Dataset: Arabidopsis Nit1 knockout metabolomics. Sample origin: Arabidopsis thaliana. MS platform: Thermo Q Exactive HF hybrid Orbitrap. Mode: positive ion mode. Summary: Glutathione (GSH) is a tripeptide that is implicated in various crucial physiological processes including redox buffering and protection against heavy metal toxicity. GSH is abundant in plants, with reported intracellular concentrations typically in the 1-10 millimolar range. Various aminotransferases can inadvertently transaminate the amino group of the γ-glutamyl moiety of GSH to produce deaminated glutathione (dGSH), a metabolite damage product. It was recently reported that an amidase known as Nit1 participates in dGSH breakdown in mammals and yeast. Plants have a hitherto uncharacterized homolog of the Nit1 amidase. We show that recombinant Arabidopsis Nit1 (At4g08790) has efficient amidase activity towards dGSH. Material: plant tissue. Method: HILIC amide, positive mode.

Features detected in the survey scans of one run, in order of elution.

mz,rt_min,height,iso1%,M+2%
146.981,0.60,1.4e6,-,-
92.037,0.60,1.1e6,-,-
92.037,0.66,1.4e6,-,-
163.133,0.67,2.2e6,-,-
88.076,0.67,3.9e6,-,-
88.076,0.69,3.9e6,-,-
92.037,0.70,1.5e6,-,-
88.076,0.72,3.9e6,-,-
118.065,0.74,1.8e6,-,-
88.076,0.76,3.8e6,-,-
92.037,0.80,1.1e6,6,-
88.076,0.82,3.9e6,-,-
61.040,0.82,1.6e6,-,-
610.185,0.86,1.1e6,55,39
663.455,0.87,8.5e6,46,10
680.481,0.87,4.7e6,48,10
608.526,0.88,1.5e6,41,-
419.316,0.88,1.0e6,-,-
518.369,0.89,1.3e6,32,-
391.285,0.89,1.0e6,25,-
403.233,0.89,3.5e6,22,4
279.160,0.90,4.0e6,18,-
364.270,0.90,2.4e6,19,-
149.024,0.90,2.0e6,7,-
267.172,0.92,1.7e6,14,5
160.076,0.93,1.8e6,11,-
88.076,0.94,3.6e6,-,-
236.113,0.94,1.7e6,-,-
256.155,0.94,1.5e6,-,-
277.129,0.94,1.1e6,-,-
228.196,0.95,3.5e6,14,-
244.191,0.95,2.4e6,16,-
338.342,0.95,1.2e6,23,-
247.227,0.96,8.8e6,14,-
226.180,0.96,8.5e6,13,-
264.254,0.96,6.2e6,14,-
187.127,0.96,5.1e6,-,-
158.154,0.96,2.3e6,-,-
237.070,0.96,1.2e6,-,-
144.982,0.96,2.8e6,-,-
176.071,0.96,2.1e6,-,-
354.337,0.96,1.6e6,22,-
202.144,0.96,1.3e6,-,-
308.280,0.96,1.1e6,-,-
192.139,0.96,1.1e6,13,-
100.076,0.97,8.8e6,-,-
239.128,0.97,2.9e6,15,-
163.076,0.97,2.1e6,-,-
217.107,0.98,4.1e6,10,-
234.134,0.98,1.8e6,-,-
332.280,0.98,1.7e6,20,-
235.154,0.99,2.3e6,11,-
205.098,0.99,2.1e6,14,-
101.060,0.99,1.3e6,-,-
61.040,0.99,1.2e6,-,-
191.082,0.99,7.6e6,10,-
221.139,0.99,1.0e6,-,-
121.076,0.99,1.0e6,-,-
225.196,1.00,1.4e6,13,-
224.186,1.01,3.5e6,12,-
131.107,1.01,1.8e6,7,5
257.223,1.01,1.7e6,-,-
554.515,1.01,1.2e6,35,-
73.065,1.01,1.2e6,-,-
225.978,1.01,1.2e6,-,-
258.134,1.01,1.2e6,-,-
149.060,1.02,1.4e6,-,-
211.097,1.02,1.1e6,-,-
180.160,1.03,3.8e6,8,-
184.133,1.03,2.3e6,12,-
266.152,1.03,1.7e6,-,-
279.156,1.03,1.3e6,-,-
272.054,1.03,1.3e6,-,-
250.178,1.03,1.1e6,-,-
239.128,1.04,3.5e6,16,-
279.094,1.04,2.4e6,19,-
256.155,1.04,2.1e6,-,-
118.065,1.04,1.8e6,-,-
204.142,1.04,1.2e6,-,-
166.144,1.05,5.1e6,7,-
259.108,1.05,3.1e6,14,5
107.070,1.05,2.1e6,-,-
191.128,1.05,2.0e6,8,-
208.155,1.05,1.4e6,-,-
183.102,1.06,2.4e6,8,-
218.139,1.06,1.3e6,-,-
176.071,1.06,1.1e6,-,-
200.165,1.07,3.9e6,12,-
372.348,1.07,2.3e6,21,-
166.123,1.07,2.0e6,9,-
206.067,1.07,7.6e6,9,11
142.123,1.07,2.0e6,8,-
172.097,1.07,1.8e6,19,-
128.107,1.07,1.0e6,8,-
240.082,1.08,1.8e6,-,-
247.184,1.08,1.2e6,-,-
186.149,1.09,1.2e6,-,-
128.053,1.10,2.1e6,-,-
135.102,1.10,3.5e6,6,-
111.092,1.10,1.2e6,-,-
119.053,1.11,7.8e6,5,4
179.035,1.11,4.1e6,18,55
355.064,1.11,3.4e6,-,-
71.991,1.11,2.7e6,-,-
223.094,1.11,2.7e6,-,-
215.992,1.11,1.4e6,-,-
130.065,1.11,1.2e6,-,-
98.060,1.11,1.2e6,-,-
118.069,1.11,1.1e6,-,-
172.133,1.12,5.2e6,12,-
607.292,1.12,1.8e6,44,-
117.102,1.12,1.2e6,-,-
88.076,1.12,3.8e6,-,-
164.020,1.12,3.6e6,-,-
191.110,1.13,5.8e6,9,4
117.091,1.13,1.8e6,-,-
111.117,1.13,1.0e6,-,-
180.069,1.14,7.1e6,6,5
80.050,1.14,5.8e6,6,-
144.048,1.14,1.9e6,-,-
103.058,1.15,4.3e6,-,-
170.118,1.15,2.7e6,-,-
148.079,1.15,1.5e6,-,-
146.064,1.15,5.7e6,-,-
144.982,1.15,2.8e6,-,-
237.170,1.15,2.7e6,12,-
260.059,1.15,2.1e6,9,-
158.118,1.15,1.4e6,-,-
92.037,1.15,1.4e6,-,-
146.980,1.15,1.3e6,-,-
282.041,1.15,1.2e6,-,-
298.015,1.15,1.2e6,-,-
117.091,1.16,5.1e6,7,-
184.134,1.16,4.7e6,10,-
231.100,1.16,4.6e6,10,7
215.126,1.16,3.7e6,9,-
89.060,1.16,2.6e6,-,-
116.071,1.16,1.9e6,7,-
175.133,1.16,1.5e6,-,-
238.202,1.16,1.4e6,9,-
138.113,1.17,7.7e6,5,2
103.076,1.17,3.2e6,-,-
216.196,1.18,8.6e6,12,-
244.191,1.18,1.7e6,-,-
117.037,1.18,1.6e6,-,-
154.123,1.18,1.6e6,11,-
97.076,1.18,1.2e6,-,-
165.112,1.18,1.1e6,-,-
195.124,1.19,2.1e6,-,-
205.137,1.19,2.0e6,-,-
198.035,1.19,1.8e6,8,-
118.065,1.19,1.7e6,-,-
161.079,1.19,1.6e6,-,-
130.086,1.19,1.5e6,-,-
96.081,1.19,1.4e6,4,-
88.076,1.20,4.9e6,4,-
418.082,1.20,1.9e6,-,-
61.040,1.20,1.2e6,-,-
179.074,1.21,6.4e6,-,-
416.066,1.21,5.8e6,17,-
272.222,1.21,3.4e6,-,-
147.047,1.21,2.1e6,-,-
158.097,1.21,4.7e6,-,-
259.048,1.21,1.7e6,-,-
191.121,1.22,6.2e6,12,-
82.065,1.22,1.7e6,-,-
81.034,1.22,1.4e6,-,-
291.120,1.23,7.9e6,13,-
147.061,1.23,3.5e6,-,-
245.132,1.23,2.0e6,-,-
63.998,1.23,2.0e6,-,-
65.006,1.23,1.4e6,-,-
85.011,1.23,1.3e6,-,-
75.026,1.23,1.3e6,-,-
117.037,1.23,1.2e6,-,-
149.074,1.24,3.9e6,-,-
210.062,1.25,1.2e6,-,-
61.011,1.25,7.9e6,-,-
130.065,1.25,2.7e6,-,-
223.154,1.25,1.2e6,-,-
216.160,1.25,1.1e6,-,-
152.128,1.26,4.4e6,6,-
135.102,1.26,4.0e6,8,-
160.076,1.26,3.1e6,-,-
157.084,1.26,2.6e6,-,-
117.091,1.26,1.7e6,-,-
792.562,1.27,2.5e6,48,18
179.128,1.27,1.7e6,-,-
282.147,1.28,5.3e6,15,-
266.173,1.28,5.1e6,13,-
102.055,1.28,1.9e6,-,-
289.249,1.28,1.8e6,-,-
132.048,1.28,6.1e6,-,-
764.532,1.28,5.0e6,48,19
149.063,1.29,4.8e6,7,5
88.076,1.30,3.8e6,-,-
139.087,1.30,1.4e6,9,-
61.040,1.30,1.2e6,-,-
74.060,1.30,1.0e6,-,-
785.461,1.30,1.0e6,-,-
172.097,1.31,1.6e6,9,-
116.071,1.31,1.4e6,-,-
191.082,1.31,1.3e6,-,-
104.071,1.31,1.1e6,-,-
178.036,1.32,1.4e6,-,-
268.131,1.32,2.6e6,-,-
252.157,1.32,2.1e6,11,-
143.118,1.32,2.0e6,-,-
142.086,1.32,1.4e6,-,-
200.128,1.33,7.0e6,-,-
400.124,1.34,6.2e6,19,-
374.064,1.34,3.3e6,-,-
167.082,1.34,1.7e6,-,-
353.135,1.35,7.2e6,17,-
198.149,1.35,5.9e6,-,-
216.160,1.35,5.7e6,-,-
160.076,1.35,5.7e6,11,-
102.055,1.35,5.2e6,5,-
193.126,1.35,3.4e6,-,-
209.081,1.35,2.9e6,11,-
135.048,1.35,2.2e6,-,-
250.003,1.35,2.1e6,-,-
184.133,1.35,2.0e6,-,-
453.369,1.35,1.7e6,-,-
202.144,1.35,1.6e6,-,-
270.009,1.35,1.5e6,-,-
258.170,1.35,1.4e6,-,-
207.077,1.35,1.3e6,-,-
165.112,1.35,1.2e6,-,-
176.071,1.35,1.2e6,-,-
129.102,1.35,1.2e6,-,-
114.055,1.35,1.0e6,-,-
162.041,1.36,8.7e6,13,-
306.098,1.36,8.7e6,-,-
265.104,1.36,7.6e6,-,-
294.029,1.36,7.1e6,-,-
96.045,1.36,6.0e6,-,-
180.069,1.36,5.9e6,-,-
130.065,1.36,5.2e6,8,3
142.123,1.36,5.0e6,-,-
335.161,1.36,4.7e6,17,-
219.077,1.36,4.2e6,-,-
98.060,1.36,2.6e6,-,-
124.112,1.36,2.1e6,-,-
132.102,1.36,2.1e6,-,-
153.091,1.36,1.9e6,-,-
152.107,1.36,1.8e6,-,-
229.155,1.36,1.5e6,-,-
155.082,1.36,1.5e6,-,-
252.018,1.36,1.5e6,-,-
125.096,1.36,1.5e6,-,-
212.023,1.36,1.5e6,-,-
333.134,1.36,1.4e6,-,-
130.086,1.36,1.3e6,-,-
402.140,1.36,1.3e6,-,-
162.055,1.36,1.2e6,-,-
438.176,1.36,1.1e6,-,-
107.086,1.36,1.1e6,-,-
152.071,1.36,1.0e6,-,-
86.060,1.37,9.0e6,4,-
156.102,1.37,5.8e6,7,-
321.148,1.37,3.4e6,-,-
174.113,1.37,3.3e6,6,-
116.071,1.37,3.2e6,6,62
97.040,1.37,2.2e6,-,-
266.034,1.37,1.7e6,-,-
137.060,1.37,1.6e6,-,-
128.107,1.37,1.5e6,-,-
139.076,1.37,1.2e6,-,-
571.473,1.37,7.3e6,40,-
760.513,1.37,6.9e6,46,-
573.489,1.37,5.8e6,39,-
762.528,1.37,5.0e6,44,-
610.214,1.37,3.8e6,32,-
130.050,1.37,3.5e6,7,-
549.489,1.37,3.4e6,36,-
579.535,1.37,3.2e6,41,8
264.108,1.37,2.3e6,-,-
575.504,1.37,2.2e6,50,-
743.487,1.37,1.9e6,44,-
194.067,1.37,1.4e6,-,-
738.529,1.37,1.4e6,40,-
159.113,1.37,1.4e6,-,-
768.576,1.37,1.3e6,45,-
745.502,1.37,1.3e6,-,-
593.187,1.37,1.1e6,-,-
212.150,1.38,6.7e6,9,-
207.066,1.38,3.7e6,-,-
188.092,1.38,3.4e6,-,-
229.071,1.38,3.3e6,-,-
365.171,1.38,3.2e6,19,-
130.159,1.38,2.5e6,-,-
162.059,1.38,1.2e6,-,-
192.077,1.38,1.2e6,-,-
133.086,1.38,1.1e6,-,-
300.202,1.39,7.7e6,13,-
84.045,1.39,6.7e6,5,-
374.145,1.39,2.5e6,18,-
283.175,1.39,2.0e6,-,-
354.068,1.39,1.8e6,19,-
110.060,1.39,1.2e6,-,-
182.081,1.39,1.2e6,-,-
344.228,1.40,6.3e6,12,-
61.040,1.40,1.4e6,-,-
221.092,1.40,8.9e6,11,-
279.138,1.40,4.1e6,12,4
388.255,1.40,3.5e6,16,-
149.075,1.40,2.9e6,5,9
143.082,1.40,2.2e6,-,-
141.001,1.40,1.7e6,8,-
164.074,1.40,1.6e6,-,-
102.055,1.40,1.3e6,-,-
261.127,1.40,1.1e6,13,-
144.982,1.41,5.2e6,-,-
125.071,1.41,2.8e6,6,-
432.281,1.41,2.5e6,19,-
111.055,1.41,1.1e6,-,-
88.076,1.42,3.8e6,-,-
146.060,1.42,3.2e6,12,-
61.040,1.42,1.3e6,-,-
476.307,1.42,1.3e6,21,-
92.037,1.42,1.3e6,-,-
213.064,1.42,1.1e6,15,-
89.071,1.43,6.1e6,4,-
229.038,1.43,1.6e6,-,-
181.097,1.43,1.5e6,9,-
128.071,1.43,1.0e6,14,-
189.053,1.43,2.4e6,8,6
89.060,1.43,2.1e6,-,-
133.086,1.43,1.3e6,-,-
173.079,1.43,1.1e6,-,-
128.071,1.44,1.9e6,7,-
194.031,1.44,1.4e6,-,-
252.018,1.45,2.3e6,7,14
130.086,1.46,1.4e6,8,-
139.087,1.46,1.1e6,9,-
203.110,1.47,1.7e6,13,-
834.540,1.47,1.1e6,44,-
118.086,1.48,3.3e6,7,-
61.040,1.49,1.2e6,-,-
124.059,1.50,6.4e6,3,-
116.071,1.52,1.6e6,-,-
61.040,1.53,1.4e6,-,-
102.037,1.55,6.1e6,4,4
166.036,1.55,1.0e6,-,-
102.055,1.55,1.0e6,-,-
146.064,1.57,7.1e6,-,-
118.065,1.57,1.8e6,-,-
191.082,1.58,6.8e6,10,-
229.038,1.59,1.2e6,13,8
116.071,1.61,3.6e6,5,-
103.956,1.61,2.8e6,-,-
470.203,1.61,1.3e6,29,3
105.954,1.61,1.2e6,-,-
121.966,1.61,2.1e6,-,-
104.071,1.61,1.0e6,15,-
104.071,1.63,2.9e6,5,-
322.093,1.63,1.2e6,-,-
130.050,1.64,1.8e6,-,-
137.063,1.64,1.1e6,-,-
151.079,1.64,3.4e6,7,5
61.040,1.67,1.2e6,-,-
214.253,1.67,1.1e6,16,-
123.048,1.67,1.1e6,-,-
139.050,1.67,6.3e6,7,-
121.040,1.67,3.5e6,6,-
96.045,1.69,1.8e6,5,-
290.070,1.71,2.4e6,13,5
116.071,1.74,2.5e6,-,-
146.064,1.75,6.3e6,-,-
206.121,1.78,5.7e6,10,4
146.064,1.79,6.0e6,-,-
387.202,1.82,1.0e6,21,-
61.040,1.82,1.2e6,-,-
535.182,1.83,2.4e6,28,6
808.303,1.83,2.0e6,43,13
829.233,1.84,1.1e6,-,-
146.064,1.86,6.2e6,-,-
303.134,1.86,1.9e6,20,-
119.053,1.88,1.5e6,7,5
470.203,1.90,1.2e6,23,-
235.097,1.90,1.1e6,12,-
122.097,1.92,7.0e6,9,-
235.181,1.92,1.1e6,14,-
168.066,1.92,1.7e6,11,-
118.065,1.95,4.3e6,-,-
210.097,1.95,3.0e6,8,-
91.054,1.95,2.0e6,-,-
296.045,1.95,1.0e6,15,12
88.076,1.95,3.6e6,-,-
144.175,1.95,1.1e6,14,-
133.101,1.97,5.5e6,-,-
201.142,1.97,2.9e6,13,3
464.213,1.98,9.1e6,20,4
257.102,1.98,8.6e6,13,-
118.065,1.98,5.1e6,10,-
147.044,1.98,3.8e6,10,-
91.054,1.98,3.3e6,9,-
109.043,1.98,3.1e6,-,-
180.102,1.98,2.1e6,-,-
